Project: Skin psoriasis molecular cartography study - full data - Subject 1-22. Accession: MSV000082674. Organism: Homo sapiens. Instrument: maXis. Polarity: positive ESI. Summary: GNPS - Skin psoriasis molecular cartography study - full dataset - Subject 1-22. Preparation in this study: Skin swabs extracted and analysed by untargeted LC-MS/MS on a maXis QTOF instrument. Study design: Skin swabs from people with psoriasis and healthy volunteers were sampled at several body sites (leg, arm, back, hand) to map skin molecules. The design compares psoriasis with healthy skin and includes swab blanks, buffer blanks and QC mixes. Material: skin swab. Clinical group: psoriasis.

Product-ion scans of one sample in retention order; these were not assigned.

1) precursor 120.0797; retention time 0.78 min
Large: 93.0694 120.0780
Small: 96.9944 102.9688

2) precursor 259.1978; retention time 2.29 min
Large: 156.1380 259.1997
Small: 155.0677 190.0316 210.0893 241.0393

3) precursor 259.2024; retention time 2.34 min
Large: 156.1381 259.1984
Small: 147.0808 213.1120 242.9974 243.2337

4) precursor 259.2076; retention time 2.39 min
Large: 156.1372 157.1411
Small: 147.0812 175.0421 252.9535

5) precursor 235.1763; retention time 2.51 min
Large: 86.0943 180.9240 206.9822 233.1507

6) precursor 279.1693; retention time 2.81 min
Large: 120.0818 121.0807 137.0628 146.0567 155.0275 166.0831 191.1022 231.0572 239.0961 263.1380 276.1296 279.1669
Small: 263.2360

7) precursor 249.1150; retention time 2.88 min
Large: 107.0415 115.0786 148.0189 157.0411 159.0846 160.0797 167.0410 187.0736 215.1171 232.1019 249.1163
Small: 231.0923

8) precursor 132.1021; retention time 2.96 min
Large: 132.1016
Small: 86.0965

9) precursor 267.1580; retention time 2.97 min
Large: 109.0650 267.1557
Small: 83.0826 99.0439 101.0577 141.0948 175.9912 178.9803 199.0654 221.1509

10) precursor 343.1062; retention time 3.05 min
Large: 99.0489 145.0501 181.0465 199.0604 278.0525
Small: 161.0923 165.0986 182.7847 183.0563 193.0490 201.0863 213.1570 243.1033 249.1027 268.1143 273.1023 283.1548 284.1520 291.0753 295.1980 296.1385 325.1020 326.0859 341.1595 341.2827 341.3979 343.1042

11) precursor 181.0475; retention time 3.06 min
Large: 181.0495
Small: 97.0622 115.9773 123.0545 156.9551 159.9775 165.0929 171.0544

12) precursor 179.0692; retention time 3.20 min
Large: 119.0454 147.0436 161.0600 179.0677
Small: 149.0548 150.0077

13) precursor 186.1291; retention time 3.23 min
Large: 127.0932 143.0193 161.9468 163.1153 164.1188 180.0107 181.1267 186.1294
Small: 128.0886 145.1076 151.1469 159.0027 160.9744 167.0997 181.9554

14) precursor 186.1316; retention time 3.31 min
Large: 163.1143 181.1291
Small: 121.0641 127.0940 164.1182 170.0551 180.0181 181.9467 181.9789 182.1255

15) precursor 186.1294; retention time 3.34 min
Large: 98.9852 163.1170 181.1217 186.1331
Small: 107.0512 127.0987 162.0011 163.9371 164.1142 168.1065 169.1166 182.1243

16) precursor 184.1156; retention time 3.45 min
Large: 159.9642 161.1003 163.1111 179.1095 181.1265 184.1152

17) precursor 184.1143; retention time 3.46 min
Large: 159.9697 161.0985 163.1176 184.1121
Small: 81.0684 83.0495 97.9706 102.0359 127.0953 130.9450 156.1382 161.0763 162.1058 165.0883 179.1077 180.1073

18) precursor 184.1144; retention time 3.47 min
Large: 79.0232 159.9662 161.0981 179.1108 181.1188 184.1155
Small: 95.0144 98.0524 113.9631 141.0891 142.9620 143.0872 144.9666 153.9542 156.1304 156.9489 160.9769 163.1194 165.1043 167.1023 177.9739 178.9908

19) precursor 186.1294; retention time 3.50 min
Large: 99.0643 163.1136 164.1175 181.1288 186.1326
Small: 89.0406 95.0125 139.1140 144.0895 162.1100 177.0175 182.9594

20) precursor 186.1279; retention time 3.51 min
Large: 163.1141 181.1239 186.1316
Small: 79.0209 97.9677 125.9629 142.0877 145.1038 164.1225 169.1049 181.9503 182.1289

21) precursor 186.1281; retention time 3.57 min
Large: 127.0893 145.1049 163.1147 181.1239 186.1312
Small: 99.0627 125.0269 141.9874 146.1066 164.1149 181.9942 182.1279

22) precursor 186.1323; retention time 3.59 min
Large: 145.1058 163.1131 181.1260 186.1304
Small: 93.0373 97.9945 99.0605 117.9799 127.0897 128.0992 146.1083 162.0054 164.1179 179.9851

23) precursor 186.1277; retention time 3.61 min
Large: 127.0942 163.1147 181.1252
Small: 122.0707 125.0935 145.1026 163.1793 164.1183 167.9944

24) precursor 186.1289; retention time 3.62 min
Large: 163.1134 179.0056 181.1254 186.1297
Small: 79.9165 145.0997 146.1119 162.0900 164.1187 167.1468 179.9843

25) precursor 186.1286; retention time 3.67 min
Large: 127.0947 163.1151 181.1222 186.1326
Small: 93.1061 99.1301 121.0261 135.0856 139.1075 143.0578 164.1253 179.9764 181.7879 182.0890

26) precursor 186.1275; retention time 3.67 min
Large: 145.1027 163.1142 181.1236 186.1286
Small: 89.0422 121.0682 128.9522 157.1245 163.0238 164.1119 180.0126 182.1224 183.1112

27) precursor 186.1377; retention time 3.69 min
Large: 79.0222 127.0920 163.1154 167.0699 181.1287
Small: 164.1108 181.0013

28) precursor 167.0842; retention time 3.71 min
Large: 165.0713 167.0850
Small: 110.0597 124.0880 125.0847 144.0086 144.9941 151.0509 152.0743 153.0700 162.0101

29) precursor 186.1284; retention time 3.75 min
Large: 163.1110 181.1294 186.1289
Small: 93.0358 127.0979 142.1209 145.1038 164.1186 171.8566 182.1167 183.1225

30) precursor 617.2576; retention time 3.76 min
Large: 617.2493
Small: 117.0848 118.0531 172.0545 177.0479 195.0773 210.0852 237.0360 237.0931 247.9290 251.0708 333.2462 338.0007 339.1251 358.1578 378.1597 383.8836 411.9924 416.2132 436.1508 461.1501 466.3470 471.0180 477.9799 498.0021 521.1724 521.2149 523.0380 535.1619 540.9966 543.0353 547.2696 581.4054 589.5399 601.2842 614.3249
